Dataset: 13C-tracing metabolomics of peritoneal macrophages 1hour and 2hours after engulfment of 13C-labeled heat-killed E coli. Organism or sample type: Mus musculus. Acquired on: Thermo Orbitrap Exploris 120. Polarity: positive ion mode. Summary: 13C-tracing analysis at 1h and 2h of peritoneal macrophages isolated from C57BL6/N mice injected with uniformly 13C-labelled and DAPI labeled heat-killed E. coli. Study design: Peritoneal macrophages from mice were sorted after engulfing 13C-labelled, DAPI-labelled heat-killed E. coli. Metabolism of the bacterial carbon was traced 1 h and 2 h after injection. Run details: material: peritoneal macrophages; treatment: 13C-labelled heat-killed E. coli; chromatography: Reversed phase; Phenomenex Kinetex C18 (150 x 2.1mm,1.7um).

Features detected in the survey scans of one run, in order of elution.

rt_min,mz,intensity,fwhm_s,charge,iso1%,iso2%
1.78,174.128,1.1e5,3,-,-,-
1.78,171.138,1.1e6,2,-,-,-
1.78,919.604,3.7e5,2,-,-,-
1.78,710.741,3.5e5,2,-,-,-
1.78,744.825,3.5e5,2,-,-,-
1.78,781.665,3.2e5,1,-,-,-
1.78,239.175,2.7e5,3,-,-,-
1.78,781.915,2.7e5,3,-,-,-
1.78,652.388,2.5e5,2,-,-,-
1.78,680.013,2.4e5,2,-,-,-
1.78,789.732,2.2e5,2,-,-,-
1.78,131.930,1.6e5,9,-,-,-
1.78,170.118,1.3e5,1,-,-,-
1.79,744.537,3.2e5,2,-,-,-
1.79,171.099,3.0e5,2,-,-,-
1.79,113.096,2.3e5,1,-,-,-
1.79,868.402,2.1e5,2,-,-,-
1.79,100.011,1.9e5,69,-,-,-
1.79,102.034,1.3e6,10,-,-,-
1.79,744.729,2.3e5,3,-,-,-
1.79,107.020,1.2e5,9,-,-,-
1.79,363.238,2.9e5,3,-,-,-
1.79,823.016,2.4e5,3,-,-,-
1.79,107.518,1.3e5,4,-,-,-
1.80,77.999,6.8e5,10,-,-,-
1.80,68.993,5.8e5,11,-,-,-
1.80,112.519,1.9e5,4,-,-,-
1.80,169.977,1.7e5,11,-,-,-
1.80,114.964,1.7e5,9,-,-,-
1.80,170.096,1.3e5,86,-,-,-
1.80,88.509,8.5e5,14,-,-,-
1.80,167.013,1.9e5,9,-,-,-
1.80,345.227,1.7e5,1,-,-,-
1.80,169.122,1.5e5,4,-,-,-
1.80,101.509,1.1e5,10,-,-,-
1.81,131.974,1.0e6,10,-,-,-
1.81,94.045,4.3e5,11,-,-,-
1.81,126.972,2.1e5,10,-,-,-
1.81,202.159,1.7e5,3,-,-,-
1.81,214.141,1.7e5,2,-,-,-
